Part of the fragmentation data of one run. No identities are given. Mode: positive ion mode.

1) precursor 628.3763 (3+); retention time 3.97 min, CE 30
151.0970 (0.08) / 153.0547 (0.07) / 155.0704 (0.28) / 157.0854 (0.08) / 175.0961 (0.27) / 177.1122 (1.00) / 178.1163 (0.07) / 181.0862 (0.06) / 195.1227 (0.18) / 199.0965 (0.13) / 219.1224 (0.05) / 221.1385 (0.17) / 229.1552 (0.07) / 239.1496 (0.26) / 243.1236 (0.10) / 265.1649 (0.05) / 283.1769 (0.20) / 287.1483 (0.13) / 309.1906 (0.04) / 327.2007 (0.13) / 331.1760 (0.08) / 371.2290 (0.07) / 383.2262 (0.06) / 415.2533 (0.13) / 419.2244 (0.05) / 459.2823 (0.06)

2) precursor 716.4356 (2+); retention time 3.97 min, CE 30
151.0964 (0.10) / 153.0553 (0.06) / 155.0705 (0.23) / 157.0861 (0.08) / 175.0967 (0.30) / 177.1121 (1.00) / 178.1157 (0.07) / 181.0861 (0.05) / 195.1217 (0.17) / 199.0965 (0.13) / 221.1379 (0.14) / 225.1131 (0.04) / 239.1492 (0.31) / 243.1214 (0.13) / 269.1378 (0.05) / 283.1743 (0.27) / 287.1492 (0.13) / 327.2005 (0.19) / 331.1756 (0.08) / 371.2272 (0.12) / 375.2015 (0.09) / 415.2537 (0.11) / 419.2283 (0.07) / 459.2801 (0.07) / 463.2556 (0.05)

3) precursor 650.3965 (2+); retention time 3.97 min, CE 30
137.0598 (0.23) / 139.0755 (0.08) / 151.0968 (0.12) / 155.0706 (0.33) / 157.0858 (0.15) / 175.0969 (0.19) / 177.1123 (1.00) / 178.1156 (0.05) / 195.1223 (0.24) / 199.0965 (0.17) / 221.1390 (0.12) / 229.1544 (0.08) / 239.1480 (0.29) / 243.1225 (0.13) / 257.1396 (0.05) / 279.1019 (0.15) / 283.1751 (0.26) / 287.1487 (0.12) / 327.2042 (0.16) / 331.1753 (0.08) / 344.0973 (0.04) / 371.2269 (0.07) / 375.1981 (0.06) / 415.2534 (0.09) / 419.2261 (0.08) / 459.2797 (0.10) / 463.2489 (0.05) / 503.3051 (0.06)

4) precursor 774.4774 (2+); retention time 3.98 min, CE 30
151.0967 (0.10) / 153.0551 (0.05) / 155.0701 (0.26) / 157.0864 (0.11) / 175.0963 (0.18) / 177.1120 (1.00) / 178.1157 (0.06) / 195.1224 (0.19) / 199.0970 (0.12) / 201.1115 (0.05) / 219.1221 (0.09) / 221.1387 (0.14) / 225.1124 (0.04) / 226.9439 (0.06) / 239.1487 (0.23) / 243.1232 (0.10) / 265.1660 (0.05) / 283.1765 (0.18) / 287.1498 (0.11) / 327.2013 (0.11) / 331.1753 (0.08) / 371.2271 (0.09) / 375.2018 (0.07) / 415.2538 (0.08) / 419.2271 (0.04) / 463.2511 (0.05)

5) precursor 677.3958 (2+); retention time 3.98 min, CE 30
151.0963 (0.09) / 153.0552 (0.06) / 155.0699 (0.35) / 157.0869 (0.08) / 173.0815 (0.05) / 175.0972 (0.21) / 177.1120 (1.00) / 178.1153 (0.09) / 181.0854 (0.09) / 195.1230 (0.18) / 199.0970 (0.15) / 219.1237 (0.04) / 221.1387 (0.11) / 225.1135 (0.05) / 226.9401 (0.11) / 229.1566 (0.06) / 239.1503 (0.12) / 243.1234 (0.16) / 269.1380 (0.06) / 283.1736 (0.12) / 287.1486 (0.15) / 301.1529 (0.04) / 327.2015 (0.06) / 331.1750 (0.10) / 371.2279 (0.08) / 375.2005 (0.07) / 415.2498 (0.05) / 419.2288 (0.06) / 657.3800 (0.05)

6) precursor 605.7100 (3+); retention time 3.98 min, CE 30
151.0970 (0.06) / 155.0707 (0.20) / 155.0988 (0.05) / 157.0858 (0.05) / 175.0970 (0.18) / 177.1121 (1.00) / 178.1160 (0.07) / 181.0857 (0.06) / 195.1223 (0.19) / 199.0966 (0.10) / 199.1257 (0.05) / 201.1122 (0.05) / 215.1404 (0.05) / 219.1229 (0.05) / 221.1383 (0.18) / 226.9364 (0.06) / 239.1501 (0.19) / 243.1239 (0.09) / 265.1637 (0.04) / 269.1393 (0.05) / 283.1748 (0.18) / 287.1487 (0.04) / 327.2009 (0.15) / 331.1772 (0.08) / 371.2301 (0.12) / 415.2529 (0.10) / 459.2795 (0.09) / 503.3050 (0.05)

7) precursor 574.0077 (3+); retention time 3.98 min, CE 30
151.0968 (0.11) / 153.0544 (0.08) / 155.0704 (0.25) / 175.0958 (0.17) / 177.1122 (1.00) / 178.1167 (0.07) / 181.0851 (0.11) / 183.1013 (0.07) / 188.1042 (0.06) / 195.1230 (0.18) / 199.0967 (0.14) / 203.1021 (0.11) / 215.1386 (0.32) / 221.1378 (0.15) / 229.1553 (0.17) / 239.1483 (0.13) / 243.1222 (0.17) / 247.1445 (0.08) / 263.1392 (0.14) / 265.6944 (0.06) / 283.1753 (0.12) / 287.1461 (0.09) / 327.1995 (0.11) / 371.2253 (0.08) / 410.8052 (0.07) / 526.2822 (0.07) / 827.9296 (0.06) / 970.4039 (0.07)

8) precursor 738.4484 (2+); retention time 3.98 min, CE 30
151.0973 (0.06) / 155.0703 (0.20) / 157.0866 (0.08) / 175.0965 (0.23) / 177.1120 (1.00) / 181.0858 (0.06) / 195.1226 (0.14) / 199.0965 (0.11) / 201.1129 (0.04) / 219.1226 (0.06) / 221.1376 (0.16) / 229.1550 (0.07) / 239.1488 (0.25) / 243.1231 (0.12) / 283.1758 (0.17) / 287.1489 (0.09) / 327.2012 (0.17) / 331.1733 (0.08) / 371.2273 (0.11) / 375.1993 (0.08) / 415.2541 (0.04) / 419.2250 (0.04) / 459.2797 (0.06) / 463.2532 (0.07)

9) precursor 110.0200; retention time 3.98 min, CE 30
42.0338 (0.23) / 68.9934 (0.10) / 77.9988 (1.00) / 78.9989 (0.23) / 82.9966 (0.07) / 87.0040 (0.78) / 88.0042 (0.49) / 89.0083 (0.11) / 90.0083 (0.07) / 97.0094 (0.04) / 98.0137 (0.07) / 99.0134 (0.04) / 110.0200 (0.37)

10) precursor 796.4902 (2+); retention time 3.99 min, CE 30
151.0756 (0.05) / 151.0968 (0.12) / 153.0549 (0.08) / 155.0701 (0.31) / 157.0863 (0.12) / 175.0968 (0.29) / 177.1122 (1.00) / 178.1161 (0.05) / 181.0857 (0.06) / 195.1233 (0.18) / 199.0968 (0.14) / 201.1125 (0.04) / 215.1394 (0.11) / 219.1231 (0.07) / 221.1385 (0.11) / 226.9356 (0.07) / 239.1499 (0.22) / 243.1228 (0.10) / 265.1649 (0.04) / 283.1741 (0.23) / 287.1480 (0.06) / 327.2027 (0.18) / 331.1750 (0.08) / 371.2274 (0.10) / 375.2012 (0.07) / 415.2551 (0.08) / 419.2292 (0.08)

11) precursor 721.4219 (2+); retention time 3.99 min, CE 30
151.0957 (0.09) / 155.0703 (0.43) / 157.0858 (0.09) / 175.0969 (0.23) / 177.1121 (1.00) / 178.1173 (0.08) / 181.0865 (0.16) / 195.1216 (0.20) / 199.0965 (0.11) / 221.1369 (0.15) / 239.1492 (0.17) / 243.1234 (0.13) / 247.7390 (0.06) / 263.1394 (0.10) / 265.1653 (0.07) / 283.1748 (0.18) / 287.1479 (0.09) / 329.1913 (0.06) / 360.1923 (0.26) / 361.1954 (0.30) / 419.2307 (0.08) / 527.2941 (0.07) / 651.4164 (0.06)

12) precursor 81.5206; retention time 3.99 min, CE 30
49.9658 (0.14) / 54.0338 (1.00)

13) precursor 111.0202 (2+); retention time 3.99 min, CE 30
69.9937 (0.05) / 78.9989 (0.52) / 83.9967 (0.07) / 88.0042 (0.67) / 89.0019 (0.07) / 90.5069 (0.85) / 91.0091 (0.06) / 91.5045 (0.08) / 99.5122 (1.00) / 100.0140 (0.08) / 100.5097 (0.10) / 111.0202 (0.51) / 115.9641 (0.15) / 133.9745 (0.13) / 138.9802 (0.10)

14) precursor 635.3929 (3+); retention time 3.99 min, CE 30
151.0967 (0.10) / 153.0548 (0.06) / 155.0704 (0.22) / 155.0988 (0.05) / 157.0864 (0.10) / 175.0968 (0.23) / 177.1124 (1.00) / 178.1160 (0.09) / 195.1241 (0.17) / 199.0962 (0.13) / 201.1132 (0.05) / 219.1233 (0.05) / 221.1384 (0.14) / 225.1114 (0.04) / 226.9329 (0.09) / 229.1552 (0.12) / 233.1284 (0.09) / 239.1480 (0.24) / 243.1235 (0.08) / 261.1255 (0.12) / 265.1637 (0.06) / 283.1750 (0.18) / 287.1493 (0.12) / 327.2012 (0.14) / 331.1765 (0.07) / 371.2268 (0.08) / 375.2046 (0.06) / 415.2534 (0.10) / 419.2260 (0.04) / 459.2816 (0.08) / 503.5984 (0.04)

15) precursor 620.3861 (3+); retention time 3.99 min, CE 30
151.0967 (0.06) / 153.0546 (0.04) / 155.0701 (0.25) / 155.0984 (0.07) / 157.0858 (0.06) / 175.0965 (0.18) / 177.1121 (1.00) / 178.1162 (0.07) / 179.0988 (0.04) / 195.1227 (0.18) / 199.0981 (0.08) / 201.1119 (0.06) / 219.1229 (0.05) / 221.1386 (0.24) / 239.1494 (0.19) / 283.1750 (0.21) / 287.1498 (0.08) / 327.2014 (0.17) / 371.2268 (0.10) / 375.2014 (0.08) / 415.2577 (0.08) / 419.2288 (0.06) / 459.2797 (0.06) / 503.3071 (0.04) / 1700.4733 (0.05)

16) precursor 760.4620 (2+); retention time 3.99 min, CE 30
151.0965 (0.08) / 153.0557 (0.04) / 155.0702 (0.21) / 157.0860 (0.09) / 175.0966 (0.22) / 177.1122 (1.00) / 178.1158 (0.07) / 181.0859 (0.08) / 184.0738 (0.06) / 195.1222 (0.13) / 199.0966 (0.15) / 201.1124 (0.05) / 219.1220 (0.07) / 221.1377 (0.18) / 225.1128 (0.06) / 239.1489 (0.24) / 243.1233 (0.10) / 265.1649 (0.07) / 269.1394 (0.05) / 283.1754 (0.25) / 287.1489 (0.10) / 327.2015 (0.18) / 331.1759 (0.07) / 371.2262 (0.15) / 375.2012 (0.08) / 415.2544 (0.10) / 419.2289 (0.04) / 459.2847 (0.06) / 463.2532 (0.06) / 507.2815 (0.04)

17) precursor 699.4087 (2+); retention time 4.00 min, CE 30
151.0968 (0.14) / 155.0705 (0.36) / 157.0861 (0.14) / 175.0971 (0.14) / 177.1122 (1.00) / 178.1158 (0.09) / 181.0866 (0.11) / 195.1219 (0.16) / 199.0972 (0.16) / 203.3501 (0.08) / 221.1381 (0.10) / 229.1546 (0.10) / 239.1492 (0.18) / 243.1224 (0.09) / 283.1743 (0.09) / 287.1493 (0.09) / 383.1513 (0.08) / 434.7406 (0.08) / 463.2554 (0.09)

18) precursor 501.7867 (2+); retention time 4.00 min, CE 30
111.0441 (0.12) / 113.0600 (0.07) / 120.0810 (0.09) / 127.0868 (0.07) / 130.0866 (0.05) / 131.0707 (0.07) / 133.0859 (1.00) / 134.0898 (0.05) / 136.0758 (0.33) / 155.0696 (0.07) / 155.0832 (0.19) / 175.0966 (0.05) / 177.1122 (0.24) / 183.1491 (0.07) / 185.1650 (0.49) / 195.1216 (0.04) / 213.1598 (0.31) / 217.1335 (0.23) / 229.1257 (0.04) / 229.1547 (0.95) / 230.1587 (0.09) / 233.1287 (0.06) / 239.1486 (0.05) / 245.1289 (0.22) / 261.1243 (0.11) / 268.1644 (0.04) / 286.1766 (0.17) / 302.1527 (0.05) / 337.2251 (0.06) / 371.2140 (0.04) / 383.2282 (0.37) / 384.2339 (0.06) / 399.2014 (0.10) / 408.1938 (0.06) / 530.2965 (0.06) / 562.2671 (0.12)

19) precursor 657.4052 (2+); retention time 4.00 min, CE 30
137.0600 (0.25) / 151.0969 (0.12) / 153.0549 (0.06) / 155.0702 (0.30) / 157.0862 (0.07) / 169.3033 (0.05) / 175.0971 (0.22) / 177.1122 (1.00) / 178.1154 (0.08) / 195.1229 (0.23) / 199.0962 (0.12) / 201.8890 (0.07) / 206.7380 (0.07) / 219.1226 (0.07) / 221.1384 (0.13) / 226.9571 (0.06) / 229.1549 (0.08) / 239.1484 (0.30) / 243.1219 (0.16) / 283.1759 (0.19) / 287.1488 (0.12) / 327.2028 (0.15) / 331.1741 (0.08) / 360.1908 (0.11) / 371.2254 (0.11) / 375.2036 (0.07) / 415.2499 (0.07)

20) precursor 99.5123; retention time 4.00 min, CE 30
58.0292 (1.00) / 69.0336 (0.97) / 72.0443 (0.45)

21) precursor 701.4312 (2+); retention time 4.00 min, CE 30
147.1021 (0.07) / 151.0969 (0.11) / 153.0551 (0.05) / 155.0703 (0.27) / 157.0865 (0.08) / 175.0967 (0.21) / 177.1122 (1.00) / 178.1158 (0.07) / 181.0862 (0.08) / 195.1229 (0.27) / 199.0970 (0.13) / 201.1115 (0.04) / 215.1366 (0.04) / 219.1221 (0.06) / 221.1391 (0.16) / 225.1111 (0.04) / 226.9362 (0.07) / 229.1544 (0.07) / 239.1490 (0.27) / 243.1214 (0.15) / 244.1278 (0.05) / 269.1384 (0.05) / 283.1762 (0.21) / 287.1488 (0.16) / 326.2064 (0.04) / 327.2010 (0.14) / 331.1747 (0.08) / 371.2271 (0.11) / 375.2012 (0.09) / 415.2547 (0.08) / 419.2268 (0.08) / 459.2791 (0.07) / 473.2786 (0.06)

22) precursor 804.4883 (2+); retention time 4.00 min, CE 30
155.0713 (0.23) / 157.0851 (0.08) / 175.0974 (0.18) / 177.1122 (1.00) / 181.0862 (0.06) / 183.0960 (0.05) / 195.1216 (0.14) / 199.0959 (0.06) / 219.1227 (0.07) / 221.1380 (0.14) / 226.9342 (0.10) / 239.1490 (0.18) / 243.1221 (0.12) / 283.1753 (0.17) / 287.1519 (0.08) / 321.1736 (0.05) / 327.2018 (0.15) / 331.1757 (0.08) / 371.2304 (0.14) / 375.2023 (0.14) / 415.2543 (0.14) / 459.2800 (0.06) / 463.2534 (0.06) / 507.2789 (0.05) / 613.8474 (0.05) / 1345.7262 (0.05)

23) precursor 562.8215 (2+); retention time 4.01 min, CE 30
118.0863 (0.22) / 120.0813 (0.17) / 133.0859 (0.74) / 134.0903 (0.05) / 155.0708 (0.05) / 171.1492 (0.52) / 177.1120 (0.16) / 199.1077 (0.38) / 199.1436 (0.15) / 217.1336 (0.08) / 226.9266 (0.09) / 227.1027 (0.52) / 228.1059 (0.06) / 229.1179 (0.17) / 229.1552 (0.15) / 245.1283 (0.14) / 247.1291 (0.07) / 292.1650 (0.09) / 326.1725 (0.11) / 342.1824 (0.30) / 344.1819 (0.43) / 427.2691 (0.13) / 455.2669 (0.40) / 456.2698 (0.05) / 472.2904 (0.23) / 486.2718 (0.14) / 555.3317 (0.17) / 566.2968 (0.11) / 583.3235 (1.00) / 584.3290 (0.23) / 682.3865 (0.10) / 781.4321 (0.08) / 782.4290 (0.06) / 809.4183 (0.17) / 810.4268 (0.11) / 926.5034 (0.10)

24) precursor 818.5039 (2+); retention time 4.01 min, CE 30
151.0961 (0.07) / 155.0706 (0.27) / 175.0971 (0.20) / 177.1120 (1.00) / 195.1226 (0.17) / 199.0968 (0.13) / 221.1396 (0.11) / 229.1548 (0.08) / 239.1494 (0.17) / 243.1219 (0.13) / 269.5107 (0.06) / 283.1747 (0.15) / 327.2031 (0.12) / 371.2240 (0.10) / 375.1985 (0.12) / 415.2553 (0.07) / 463.2550 (0.09)

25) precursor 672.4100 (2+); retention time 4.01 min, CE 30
151.0967 (0.04) / 155.0703 (0.12) / 175.0962 (0.11) / 177.1121 (0.48) / 195.1249 (0.10) / 199.0962 (0.05) / 219.1226 (0.05) / 221.1385 (0.07) / 239.1490 (0.10) / 243.1232 (0.06) / 245.1291 (0.07) / 279.1705 (0.05) / 283.1752 (0.08) / 287.1484 (0.05) / 327.2016 (0.07) / 331.1752 (0.06) / 343.1833 (0.04) / 360.1919 (0.08) / 361.1964 (0.08) / 371.2281 (0.06) / 376.2224 (0.12) / 377.2253 (0.11) / 473.2766 (0.51) / 474.2789 (1.00)

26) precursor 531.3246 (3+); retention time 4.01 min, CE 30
151.0966 (0.15) / 155.0690 (0.36) / 157.0862 (0.11) / 173.0808 (0.08) / 175.0969 (0.29) / 177.1122 (1.00) / 195.1224 (0.25) / 199.0970 (0.17) / 215.2263 (0.08) / 219.1220 (0.10) / 221.1380 (0.21) / 229.1546 (0.56) / 230.1581 (0.29) / 239.1495 (0.22) / 283.1752 (0.15) / 287.1471 (0.09) / 327.2028 (0.12) / 1001.2549 (0.10) / 1118.2145 (0.08) / 1438.6127 (0.09)

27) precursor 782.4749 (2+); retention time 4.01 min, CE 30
151.0964 (0.04) / 153.0547 (0.05) / 155.0702 (0.25) / 157.0862 (0.07) / 175.0963 (0.20) / 177.1122 (1.00) / 178.1159 (0.06) / 181.0860 (0.08) / 195.1228 (0.15) / 199.0969 (0.10) / 201.1118 (0.06) / 219.1219 (0.06) / 221.1386 (0.18) / 225.1129 (0.05) / 239.1492 (0.18) / 243.1233 (0.08) / 269.1364 (0.05) / 283.1748 (0.24) / 287.1490 (0.11) / 327.2018 (0.14) / 331.1763 (0.07) / 371.2272 (0.10) / 375.1995 (0.06) / 415.2541 (0.08) / 419.2287 (0.06) / 459.2823 (0.06) / 463.2519 (0.05) / 507.2758 (0.04)

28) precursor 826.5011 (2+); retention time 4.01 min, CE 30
155.0704 (0.18) / 157.8326 (0.06) / 159.8136 (0.06) / 160.9783 (0.07) / 175.0968 (0.19) / 177.1121 (1.00) / 195.1231 (0.15) / 196.4255 (0.06) / 219.1217 (0.10) / 221.1379 (0.16) / 226.9260 (0.12) / 239.1496 (0.09) / 243.1214 (0.08) / 279.6795 (0.06) / 283.1754 (0.15) / 287.1502 (0.06) / 327.2016 (0.14) / 371.2290 (0.13) / 415.2545 (0.08) / 419.2319 (0.09) / 566.5523 (0.21)

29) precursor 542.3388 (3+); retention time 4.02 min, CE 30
151.0970 (0.15) / 155.0708 (0.43) / 155.0987 (0.11) / 157.0858 (0.12) / 173.0811 (0.31) / 175.0967 (0.24) / 177.1121 (1.00) / 195.1233 (0.16) / 199.0964 (0.15) / 217.1074 (0.11) / 221.1387 (0.18) / 239.1494 (0.27) / 243.1230 (0.17) / 243.4799 (0.07) / 244.1296 (0.11) / 256.7274 (0.07) / 283.1760 (0.12) / 287.1476 (0.11) / 327.2012 (0.12) / 371.2300 (0.14) / 375.2024 (0.07) / 415.2523 (0.14) / 439.0674 (0.07) / 459.2743 (0.11) / 1339.2468 (0.07)

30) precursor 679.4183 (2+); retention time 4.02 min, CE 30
147.1021 (0.04) / 151.0970 (0.13) / 153.0554 (0.08) / 155.0701 (0.28) / 157.0865 (0.10) / 175.0967 (0.24) / 177.1124 (1.00) / 178.1157 (0.06) / 181.0860 (0.08) / 195.1229 (0.25) / 199.0966 (0.21) / 201.1121 (0.05) / 219.1227 (0.06) / 221.1378 (0.17) / 226.9292 (0.06) / 239.1493 (0.22) / 243.1218 (0.12) / 244.1286 (0.05) / 283.1755 (0.22) / 287.1495 (0.18) / 327.2018 (0.18) / 331.1758 (0.10) / 371.2264 (0.11) / 375.2001 (0.09) / 415.2549 (0.06) / 459.2787 (0.04)

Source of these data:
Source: Lacticaseibacillus casei
Mass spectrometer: Thermo Orbitrap Exploris 120
Material: bacterial cells
Genotype: wild type
Method: positive ion mode, reversed phase
Dose: 1.5 mM
Treatment: hydrogen peroxide oxidative stress
Medium: MRS
Time: 2 hours
Study: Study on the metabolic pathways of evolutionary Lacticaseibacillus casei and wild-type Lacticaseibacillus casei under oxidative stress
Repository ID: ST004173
